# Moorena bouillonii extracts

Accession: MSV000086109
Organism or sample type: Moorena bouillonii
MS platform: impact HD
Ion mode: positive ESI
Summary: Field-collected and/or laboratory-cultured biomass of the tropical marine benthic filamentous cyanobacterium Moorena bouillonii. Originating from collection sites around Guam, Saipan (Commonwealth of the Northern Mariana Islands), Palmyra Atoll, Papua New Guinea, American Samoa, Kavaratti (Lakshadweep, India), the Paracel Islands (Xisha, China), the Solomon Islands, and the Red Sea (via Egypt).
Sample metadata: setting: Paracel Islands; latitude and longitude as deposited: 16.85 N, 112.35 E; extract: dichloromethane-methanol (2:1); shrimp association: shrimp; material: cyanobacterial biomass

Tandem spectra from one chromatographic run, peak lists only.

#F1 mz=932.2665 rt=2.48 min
932.2633: I = 100
896.2900: I = 67
481.1574: I = 50
898.2865: I = 32
897.2924: I = 28
421.1348: I = 25
836.2655: I = 25
438.1069: I = 21
899.2897: I = 12
482.1654: I = 11
838.2625: I = 10
837.2676: I = 9
872.2430: I = 6
440.1029: I = 6
422.1423: I = 6
813.3991: I = 6
874.2421: I = 4
873.2504: I = 4

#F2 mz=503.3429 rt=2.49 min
358.2271: I = 100
503.3414: I = 98
195.0804: I = 63
390.2545: I = 53
459.3145: I = 38
308.1722: I = 37
315.1935: I = 28
359.2304: I = 20
220.1143: I = 16
464.2927: I = 13
391.2583: I = 12
460.3182: I = 9
471.3136: I = 7
196.0843: I = 7
316.1975: I = 5
309.1751: I = 5
360.2406: I = 4

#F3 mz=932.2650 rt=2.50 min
932.2643: I = 100
896.2878: I = 58
481.1583: I = 44
898.2866: I = 28
421.1339: I = 27
897.2902: I = 27
836.2648: I = 25
438.1067: I = 18
837.2684: I = 12
482.1615: I = 11
899.2871: I = 11
838.2639: I = 9
422.1373: I = 6
872.2390: I = 6
813.4016: I = 5
874.2476: I = 5
440.1048: I = 4
839.2656: I = 4

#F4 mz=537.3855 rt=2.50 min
537.3852: I = 100
336.2058: I = 48
223.1142: I = 44
255.1429: I = 43
368.2332: I = 20
337.2096: I = 11
369.2343: I = 6
224.1190: I = 5
113.0324: I = 5
256.1457: I = 4
535.3666: I = 4
100.0827: I = 4
252.1083: I = 3
490.3300: I = 3
225.0957: I = 3
427.3072: I = 2
146.0947: I = 2

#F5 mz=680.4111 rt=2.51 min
680.4106: I = 100
678.4312: I = 30
634.4073: I = 29
257.0856: I = 18
607.3572: I = 18
370.1767: I = 17
635.4089: I = 16
465.2549: I = 15
338.1483: I = 13
225.0568: I = 12
352.1644: I = 10
648.3848: I = 9
210.1320: I = 9
649.3842: I = 7
384.1931: I = 7
497.2797: I = 6
602.3816: I = 6
608.3614: I = 6

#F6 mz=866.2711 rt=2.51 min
866.2724: I = 100
864.2606: I = 80
806.2491: I = 61
804.2399: I = 56
805.2397: I = 26
807.2538: I = 23
808.2522: I = 20
770.2747: I = 15
829.3642: I = 11
830.3001: I = 8
424.0886: I = 8
809.2603: I = 7
771.2807: I = 7
503.3393: I = 6
415.1825: I = 5
171.9838: I = 5
760.2536: I = 4
403.1172: I = 4

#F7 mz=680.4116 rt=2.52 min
680.4106: I = 100
634.4057: I = 34
257.0861: I = 20
607.3549: I = 17
678.4323: I = 16
370.1764: I = 16
338.1489: I = 13
352.1656: I = 11
225.0577: I = 11
648.3881: I = 10
635.4102: I = 10
465.2533: I = 9
210.1320: I = 9
384.1922: I = 7
602.3761: I = 6
224.1486: I = 6
608.3598: I = 5
497.2806: I = 5

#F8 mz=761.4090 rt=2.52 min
164.0856: I = 100
761.4063: I = 64
600.3209: I = 63
570.3093: I = 62
134.0718: I = 60
471.2393: I = 57
501.2507: I = 55
415.2109: I = 54
192.0828: I = 50
445.2231: I = 49
220.0799: I = 47
310.1481: I = 46
190.0672: I = 34
322.1349: I = 29
391.1740: I = 27
162.0702: I = 26
472.2427: I = 24
361.1607: I = 24

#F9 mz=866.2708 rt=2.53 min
866.2727: I = 100
864.2609: I = 77
806.2510: I = 50
804.2430: I = 49
807.2519: I = 25
770.2755: I = 19
805.2430: I = 19
808.2517: I = 18
809.2526: I = 9
771.2803: I = 8
424.0892: I = 6
196.0240: I = 6
830.2969: I = 6
813.3959: I = 5
214.0371: I = 5
126.0657: I = 5
864.4573: I = 4
476.2929: I = 4

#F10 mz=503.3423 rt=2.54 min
195.0806: I = 100
503.3416: I = 70
358.2266: I = 69
459.3156: I = 62
308.1724: I = 53
390.2534: I = 39
392.2679: I = 35
360.2432: I = 29
359.2305: I = 22
464.2943: I = 20
220.1161: I = 16
222.1287: I = 12
315.1932: I = 12
309.1792: I = 12
501.3277: I = 11
473.3315: I = 11
196.0838: I = 10
460.3211: I = 8

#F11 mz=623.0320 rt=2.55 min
623.0316: I = 100
540.0039: I = 87
477.9862: I = 34
558.0155: I = 29
475.9892: I = 21
393.9640: I = 19
455.9835: I = 17
415.9672: I = 13
413.9701: I = 13
541.0064: I = 11
331.9445: I = 10
351.9516: I = 10
289.9314: I = 6
457.9807: I = 5
269.9226: I = 4
395.9617: I = 4
353.9463: I = 4
290.9166: I = 4

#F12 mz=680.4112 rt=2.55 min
680.4106: I = 100
634.4064: I = 36
257.0866: I = 21
607.3574: I = 19
465.2540: I = 16
678.4307: I = 13
635.4076: I = 12
370.1769: I = 11
338.1494: I = 11
648.3837: I = 11
225.0577: I = 11
352.1638: I = 10
210.1331: I = 9
224.1484: I = 8
384.1938: I = 7
602.3784: I = 7
355.2502: I = 6
608.3640: I = 6

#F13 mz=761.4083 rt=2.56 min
164.0854: I = 100
471.2384: I = 77
570.3098: I = 59
761.4083: I = 59
501.2506: I = 57
134.0712: I = 54
415.2095: I = 54
445.2240: I = 51
310.1482: I = 50
600.3219: I = 49
192.0837: I = 45
190.0666: I = 41
162.0692: I = 40
220.0809: I = 38
322.1346: I = 25
361.1601: I = 24
571.3134: I = 24
416.2141: I = 22

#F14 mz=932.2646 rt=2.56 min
932.2646: I = 100
896.2894: I = 71
481.1574: I = 53
898.2897: I = 37
421.1357: I = 36
897.2922: I = 31
836.2662: I = 29
438.1057: I = 25
482.1613: I = 13
838.2673: I = 13
837.2742: I = 13
899.2903: I = 11
440.1062: I = 10
476.2913: I = 9
872.2440: I = 7
669.2185: I = 7
422.1416: I = 6
874.2429: I = 6

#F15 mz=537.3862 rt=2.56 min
537.3850: I = 100
336.2054: I = 54
223.1145: I = 36
255.1423: I = 36
368.2311: I = 18
337.2085: I = 11
469.0876: I = 6
491.3443: I = 6
521.0857: I = 6
308.1721: I = 6
195.0792: I = 5
256.1472: I = 5
369.2305: I = 5
535.3680: I = 5
504.0802: I = 4
227.1105: I = 4
154.0603: I = 4
224.1157: I = 4

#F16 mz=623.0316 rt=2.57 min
623.0317: I = 100
540.0046: I = 92
477.9861: I = 33
558.0151: I = 27
393.9641: I = 21
475.9908: I = 19
455.9825: I = 18
413.9712: I = 15
415.9670: I = 12
541.0069: I = 12
331.9452: I = 10
351.9514: I = 8
289.9305: I = 6
457.9800: I = 5
269.9229: I = 5
353.9483: I = 5
290.9153: I = 4
291.9258: I = 4

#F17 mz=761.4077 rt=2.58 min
164.0854: I = 100
570.3083: I = 89
471.2378: I = 83
761.4084: I = 74
415.2083: I = 69
600.3217: I = 61
134.0721: I = 60
501.2523: I = 59
190.0674: I = 57
310.1485: I = 55
445.2214: I = 54
192.0824: I = 43
220.0796: I = 39
162.0699: I = 38
571.3122: I = 31
361.1623: I = 30
601.3231: I = 25
472.2425: I = 25

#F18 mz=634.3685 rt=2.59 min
239.0370: I = 100
634.3660: I = 77
196.1148: I = 64
376.1669: I = 49
352.1295: I = 42
616.3527: I = 37
632.3884: I = 36
250.1279: I = 32
253.0522: I = 27
224.1473: I = 26
363.2205: I = 19
206.1341: I = 19
237.0598: I = 18
405.2642: I = 18
100.0830: I = 17
218.0995: I = 17
365.1598: I = 16
617.3554: I = 14

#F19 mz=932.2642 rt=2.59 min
932.2648: I = 100
896.2886: I = 100
481.1595: I = 49
898.2868: I = 40
421.1371: I = 35
897.2882: I = 34
438.1054: I = 28
836.2653: I = 26
899.2937: I = 14
567.0972: I = 10
838.2657: I = 10
476.2981: I = 10
872.2390: I = 8
837.2708: I = 7
874.2379: I = 7
482.1657: I = 6
352.1684: I = 6
609.1969: I = 6

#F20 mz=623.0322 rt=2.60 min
623.0321: I = 100
540.0038: I = 92
477.9859: I = 35
558.0155: I = 30
393.9641: I = 23
475.9909: I = 23
455.9837: I = 18
413.9716: I = 14
415.9665: I = 13
331.9440: I = 13
541.0075: I = 10
289.9309: I = 8
351.9514: I = 8
457.9796: I = 6
125.9656: I = 5
353.9458: I = 5
373.9557: I = 4
291.9273: I = 4

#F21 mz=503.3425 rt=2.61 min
503.3422: I = 100
358.2272: I = 93
390.2538: I = 30
315.1938: I = 24
359.2307: I = 17
195.0801: I = 15
220.1144: I = 12
360.2410: I = 11
471.3160: I = 10
308.1747: I = 7
391.2545: I = 7
459.3151: I = 7
392.2686: I = 6
316.1972: I = 6
419.2823: I = 5
472.3158: I = 4
221.1016: I = 4

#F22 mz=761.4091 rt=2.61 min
164.0855: I = 100
471.2404: I = 83
570.3088: I = 73
415.2109: I = 62
501.2505: I = 56
761.4069: I = 55
192.0820: I = 53
600.3203: I = 50
134.0717: I = 49
445.2234: I = 48
220.0804: I = 46
310.1483: I = 38
162.0691: I = 32
190.0671: I = 30
472.2422: I = 30
391.1743: I = 21
254.1213: I = 21
361.1635: I = 20

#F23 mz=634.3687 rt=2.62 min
239.0384: I = 100
634.3668: I = 74
196.1149: I = 38
352.1276: I = 36
616.3570: I = 35
376.1654: I = 29
632.3896: I = 28
250.1278: I = 27
224.1479: I = 21
405.2620: I = 20
206.1331: I = 19
365.1543: I = 17
168.1175: I = 16
476.3020: I = 15
363.2156: I = 14
253.0539: I = 13
236.1125: I = 13
562.3428: I = 12

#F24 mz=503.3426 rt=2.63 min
503.3426: I = 100
358.2277: I = 95
390.2546: I = 30
315.1943: I = 25
359.2302: I = 23
471.3161: I = 12
220.1138: I = 12
195.0803: I = 7
360.2393: I = 7
391.2585: I = 7
316.1988: I = 6
459.3157: I = 5
419.2839: I = 5
308.1732: I = 5
221.0996: I = 4
392.2677: I = 4

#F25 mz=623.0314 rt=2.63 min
623.0320: I = 100
540.0043: I = 91
477.9850: I = 34
558.0150: I = 31
393.9643: I = 21
475.9908: I = 21
455.9841: I = 18
415.9677: I = 12
413.9709: I = 12
331.9442: I = 11
541.0060: I = 10
351.9527: I = 8
289.9315: I = 7
457.9801: I = 6
287.9364: I = 5
269.9245: I = 5
373.9581: I = 4
478.9879: I = 4

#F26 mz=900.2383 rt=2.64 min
900.2380: I = 100
804.2391: I = 59
864.2618: I = 54
806.2378: I = 30
866.2621: I = 26
805.2450: I = 25
865.2654: I = 20
842.2149: I = 17
840.2195: I = 16
807.2408: I = 10
867.2610: I = 9
503.3378: I = 6
841.2151: I = 5
843.2155: I = 5
760.2473: I = 4
424.0896: I = 3
844.2158: I = 3
898.2313: I = 3

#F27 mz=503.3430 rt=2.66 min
358.2276: I = 100
503.3421: I = 99
390.2545: I = 28
315.1940: I = 27
359.2305: I = 24
471.3152: I = 13
220.1143: I = 13
195.0803: I = 11
360.2388: I = 7
391.2574: I = 6
419.2830: I = 6
316.1997: I = 6
459.3144: I = 6
308.1725: I = 5

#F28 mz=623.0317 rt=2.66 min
623.0317: I = 100
540.0049: I = 84
477.9854: I = 33
558.0151: I = 27
393.9639: I = 19
475.9903: I = 18
455.9823: I = 13
413.9710: I = 13
415.9684: I = 11
541.0073: I = 10
331.9442: I = 10
289.9324: I = 6
351.9522: I = 6
457.9774: I = 5
478.9826: I = 4
373.9558: I = 4
269.9235: I = 4

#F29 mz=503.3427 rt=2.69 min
503.3419: I = 100
358.2270: I = 92
390.2550: I = 25
315.1935: I = 23
359.2310: I = 20
471.3145: I = 13
220.1143: I = 11
195.0819: I = 9
391.2578: I = 8
459.3163: I = 6
308.1719: I = 6
360.2386: I = 6
316.1963: I = 5
170.1329: I = 5
472.3160: I = 5
221.0978: I = 4

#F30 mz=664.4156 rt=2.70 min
664.4152: I = 100
424.2248: I = 22
260.1127: I = 11
392.1976: I = 10
632.3854: I = 8
310.1529: I = 7
537.3137: I = 6
220.1171: I = 5
224.1471: I = 5
278.1242: I = 5
210.1351: I = 5
425.2332: I = 4
614.3750: I = 4
551.3296: I = 4
505.2865: I = 4
377.2357: I = 4
395.2483: I = 3
633.3948: I = 3

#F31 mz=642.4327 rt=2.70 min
210.1315: I = 100
224.1482: I = 49
211.1350: I = 13
225.1507: I = 6
156.1158: I = 6
196.1145: I = 5
355.2524: I = 4

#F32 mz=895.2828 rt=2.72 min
804.2391: I = 100
864.2617: I = 82
840.2167: I = 34
878.2559: I = 19
805.2427: I = 19
865.2635: I = 17
880.2540: I = 15
196.0241: I = 12
591.0778: I = 11
140.0832: I = 11
214.0366: I = 10
818.2357: I = 10
879.2603: I = 9
593.0753: I = 8
367.0332: I = 8
820.2321: I = 8
200.1098: I = 8
171.9856: I = 7

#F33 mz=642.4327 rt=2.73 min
210.1314: I = 100
224.1482: I = 43
211.1349: I = 14
156.1158: I = 7
225.1510: I = 6

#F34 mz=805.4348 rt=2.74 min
164.0856: I = 100
614.3373: I = 93
192.0829: I = 58
220.0799: I = 56
515.2664: I = 51
805.4349: I = 50
459.2387: I = 47
501.2502: I = 43
615.3412: I = 36
445.2229: I = 29
516.2693: I = 17
310.1483: I = 16
405.1900: I = 16
324.1649: I = 14
502.2529: I = 13
460.2404: I = 13
616.3441: I = 13
165.0888: I = 12

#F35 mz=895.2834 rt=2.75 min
804.2399: I = 100
864.2612: I = 87
840.2177: I = 29
805.2430: I = 20
878.2562: I = 19
865.2659: I = 16
880.2538: I = 15
196.0245: I = 13
214.0365: I = 12
591.0805: I = 12
140.0833: I = 11
818.2357: I = 10
879.2593: I = 9
820.2347: I = 8
367.0337: I = 8
200.1101: I = 8
593.0749: I = 8
171.9856: I = 7

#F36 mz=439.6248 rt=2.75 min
214.0362: I = 100
196.0243: I = 64
107.0569: I = 42
367.0341: I = 36
171.9862: I = 35
140.0833: I = 24
158.0954: I = 18
385.0468: I = 13
215.0382: I = 12
143.0390: I = 9
153.9733: I = 9
228.1438: I = 8
377.1514: I = 8
399.1538: I = 7
135.0559: I = 6
311.0958: I = 6
368.0354: I = 6
197.0285: I = 6

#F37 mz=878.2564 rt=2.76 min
196.0242: I = 100
214.0363: I = 93
140.0830: I = 78
171.9856: I = 54
367.0336: I = 53
591.0783: I = 46
818.2339: I = 39
594.1934: I = 35
593.0757: I = 35
878.2559: I = 34
200.1099: I = 34
782.2571: I = 30
820.2316: I = 29
519.0187: I = 23
385.0452: I = 21
207.0158: I = 21
746.1760: I = 18
521.0157: I = 18

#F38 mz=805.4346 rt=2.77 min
164.0853: I = 100
614.3365: I = 78
192.0829: I = 55
515.2666: I = 52
220.0804: I = 51
459.2390: I = 45
805.4342: I = 39
501.2515: I = 37
615.3389: I = 30
445.2227: I = 24
324.1646: I = 20
405.1898: I = 17
516.2704: I = 16
460.2409: I = 14
310.1481: I = 13
502.2528: I = 12
165.0887: I = 12
352.1465: I = 11

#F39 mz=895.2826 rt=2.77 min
804.2391: I = 100
864.2609: I = 83
840.2170: I = 30
805.2422: I = 20
865.2651: I = 18
878.2551: I = 16
880.2551: I = 14
196.0241: I = 14
214.0363: I = 12
591.0789: I = 10
818.2346: I = 10
140.0832: I = 10
367.0324: I = 9
593.0756: I = 8
879.2603: I = 8
820.2319: I = 8
200.1100: I = 7
171.9853: I = 7

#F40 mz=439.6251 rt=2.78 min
214.0359: I = 100
196.0242: I = 57
367.0329: I = 36
171.9852: I = 35
107.0573: I = 34
140.0834: I = 24
385.0446: I = 16
158.0950: I = 14
215.0390: I = 10
153.9731: I = 9
216.0329: I = 8
399.1493: I = 8
228.1424: I = 7
368.0368: I = 7
377.1557: I = 6
386.0471: I = 6
171.0383: I = 6
197.0269: I = 6

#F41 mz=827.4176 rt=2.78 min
827.4170: I = 100
156.0793: I = 4
772.2956: I = 3
422.1863: I = 2
582.3058: I = 2
422.6900: I = 2
383.2863: I = 1
213.1447: I = 1
533.3506: I = 1
243.1550: I = 1
824.4643: I = 1
296.1557: I = 1
444.1884: I = 1
583.3004: I = 1
256.1772: I = 1
430.1757: I = 1
121.0393: I = 1
497.2416: I = 1

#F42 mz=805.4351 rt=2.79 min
164.0855: I = 100
614.3373: I = 90
192.0832: I = 60
515.2672: I = 55
220.0800: I = 54
805.4354: I = 48
501.2512: I = 47
459.2393: I = 40
615.3397: I = 34
445.2211: I = 33
405.1895: I = 18
324.1645: I = 17
516.2676: I = 16
502.2547: I = 14
310.1490: I = 13
391.1725: I = 12
460.2421: I = 12
616.3427: I = 12

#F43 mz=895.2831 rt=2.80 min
804.2402: I = 100
864.2614: I = 83
840.2158: I = 30
805.2432: I = 22
865.2625: I = 17
878.2549: I = 14
880.2527: I = 12
140.0830: I = 12
196.0241: I = 11
591.0768: I = 10
214.0362: I = 10
818.2338: I = 9
367.0345: I = 9
200.1104: I = 8
593.0757: I = 8
879.2596: I = 8
171.9858: I = 7
820.2345: I = 7

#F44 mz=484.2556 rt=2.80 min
184.0775: I = 100
382.2430: I = 78
398.2394: I = 61
146.0579: I = 58
120.0750: I = 45
198.0943: I = 35
114.0275: I = 35
396.2591: I = 26
418.2221: I = 23
132.0768: I = 22
384.2403: I = 20
450.2475: I = 19
412.2562: I = 19
452.2454: I = 18
400.2380: I = 16
186.0927: I = 16
182.1349: I = 15
420.2183: I = 15

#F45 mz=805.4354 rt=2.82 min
164.0856: I = 100
614.3377: I = 72
192.0833: I = 49
515.2671: I = 47
220.0805: I = 46
459.2390: I = 39
805.4343: I = 39
501.2507: I = 35
615.3407: I = 30
445.2228: I = 28
405.1899: I = 16
324.1642: I = 15
352.1469: I = 13
516.2684: I = 13
310.1483: I = 13
502.2536: I = 11
460.2426: I = 10
165.0888: I = 9

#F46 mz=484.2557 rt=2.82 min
184.0770: I = 100
382.2438: I = 73
146.0577: I = 56
398.2393: I = 45
114.0278: I = 41
120.0755: I = 38
198.0945: I = 34
182.1343: I = 31
418.2215: I = 24
450.2483: I = 24
132.0764: I = 23
396.2603: I = 21
384.2428: I = 20
200.1463: I = 18
267.2292: I = 18
452.2446: I = 18
451.3486: I = 18
186.0931: I = 17

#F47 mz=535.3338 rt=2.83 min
225.0936: I = 100
535.3333: I = 61
489.3268: I = 57
338.1843: I = 46
494.3061: I = 22
490.3294: I = 17
226.0976: I = 10
339.1877: I = 9
495.3101: I = 6

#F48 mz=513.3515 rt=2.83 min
132.0768: I = 100
86.0651: I = 41
139.0869: I = 20
298.1904: I = 18
402.2544: I = 12
198.1305: I = 12
270.1923: I = 9
133.0801: I = 8
284.1735: I = 8
208.1514: I = 7
170.1323: I = 7
316.2014: I = 6
329.2330: I = 6
226.1639: I = 6
477.3673: I = 6
238.0908: I = 6
339.2564: I = 5
299.1928: I = 5

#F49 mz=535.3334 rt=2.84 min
225.0936: I = 100
489.3261: I = 51
535.3333: I = 50
338.1847: I = 40
494.3056: I = 18
490.3290: I = 16
226.0973: I = 10
339.1879: I = 9
495.3097: I = 5

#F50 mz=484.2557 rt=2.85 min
182.1343: I = 100
382.2435: I = 90
398.2395: I = 79
200.1468: I = 62
267.2296: I = 57
451.3480: I = 55
120.0753: I = 50
184.0772: I = 48
295.2268: I = 46
313.2382: I = 46
132.0767: I = 43
320.2482: I = 34
86.0652: I = 32
146.0579: I = 29
418.2216: I = 29
186.0931: I = 27
384.2415: I = 25
396.2599: I = 25

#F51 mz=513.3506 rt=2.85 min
132.0767: I = 100
86.0655: I = 38
402.2545: I = 19
298.1892: I = 16
139.0876: I = 16
198.1298: I = 13
133.0802: I = 11
477.3656: I = 10
208.1509: I = 10
270.1927: I = 9
226.1639: I = 8
329.2342: I = 8
284.1741: I = 8
170.1330: I = 7
316.2017: I = 7
321.2414: I = 6
414.2690: I = 6
203.1096: I = 6

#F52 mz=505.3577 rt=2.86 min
505.3578: I = 100
360.2426: I = 63
392.2709: I = 60
503.3423: I = 31
358.2271: I = 30
238.0898: I = 17
315.1941: I = 15
393.2740: I = 15
473.3317: I = 14
361.2458: I = 14
222.1300: I = 13
166.0628: I = 13
220.1139: I = 8
317.2100: I = 7
359.2296: I = 6
474.3340: I = 5
390.2544: I = 4
452.2494: I = 4

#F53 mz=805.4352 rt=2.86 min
164.0856: I = 100
505.3585: I = 88
614.3371: I = 81
192.0828: I = 62
459.2390: I = 58
515.2665: I = 46
220.0798: I = 37
501.2506: I = 35
615.3391: I = 31
805.4338: I = 30
445.2213: I = 26
506.3614: I = 25
405.1884: I = 23
324.1647: I = 20
516.2674: I = 18
320.2457: I = 13
502.2570: I = 12
470.2583: I = 12

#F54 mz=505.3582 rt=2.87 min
505.3579: I = 100
360.2426: I = 70
392.2704: I = 62
503.3419: I = 18
358.2276: I = 17
361.2463: I = 16
393.2735: I = 15
222.1301: I = 14
473.3313: I = 14
238.0899: I = 12
317.2091: I = 8
166.0626: I = 8
315.1935: I = 8
220.1140: I = 5
474.3355: I = 5
204.1180: I = 4
359.2307: I = 4
471.3157: I = 3

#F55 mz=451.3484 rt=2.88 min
182.1338: I = 100
200.1461: I = 55
198.1303: I = 49
267.2302: I = 45
132.0769: I = 43
86.0651: I = 41
180.1181: I = 37
295.2256: I = 26
265.2146: I = 24
313.2387: I = 23
320.2478: I = 20
451.3461: I = 17
311.2221: I = 14
183.1372: I = 13
382.2452: I = 12
293.2112: I = 10
338.2592: I = 10
252.1421: I = 10

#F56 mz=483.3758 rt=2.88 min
182.1342: I = 100
451.3483: I = 61
200.1463: I = 60
267.2299: I = 58
295.2262: I = 50
313.2378: I = 45
132.0765: I = 36
320.2481: I = 33
86.0649: I = 28
382.2437: I = 23
338.2597: I = 20
398.2401: I = 19
452.3513: I = 18
184.0770: I = 17
433.3362: I = 16
120.0753: I = 14
146.0580: I = 13
170.1335: I = 12

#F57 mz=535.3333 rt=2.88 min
225.0938: I = 100
489.3264: I = 61
535.3328: I = 59
338.1848: I = 49
494.3046: I = 22
490.3290: I = 21
339.1877: I = 10
226.0970: I = 10
495.3086: I = 8
533.3538: I = 6

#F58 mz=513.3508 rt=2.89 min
132.0766: I = 100
86.0650: I = 38
139.0880: I = 18
298.1912: I = 17
198.1303: I = 11
226.1635: I = 8
402.2560: I = 8
270.1945: I = 7
133.0802: I = 7
284.1733: I = 7
208.1526: I = 7
256.1752: I = 7
316.2009: I = 6
477.3654: I = 6
238.0896: I = 6
125.0702: I = 5
339.2547: I = 5
321.2428: I = 5

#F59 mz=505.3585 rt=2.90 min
505.3580: I = 100
360.2430: I = 70
392.2705: I = 60
358.2275: I = 20
503.3430: I = 20
361.2467: I = 16
222.1301: I = 15
393.2747: I = 14
473.3313: I = 14
315.1939: I = 8
238.0893: I = 8
317.2094: I = 7
220.1141: I = 6
474.3338: I = 4
359.2309: I = 4
204.1184: I = 4
390.2547: I = 3

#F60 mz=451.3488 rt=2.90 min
182.1341: I = 100
200.1464: I = 59
198.1308: I = 58
267.2298: I = 49
180.1180: I = 47
132.0767: I = 40
86.0650: I = 34
265.2142: I = 27
313.2374: I = 25
295.2264: I = 23
311.2226: I = 21
320.2481: I = 18
183.1387: I = 13
451.3496: I = 12
293.2100: I = 10
268.2328: I = 9
338.2606: I = 9
336.2426: I = 8
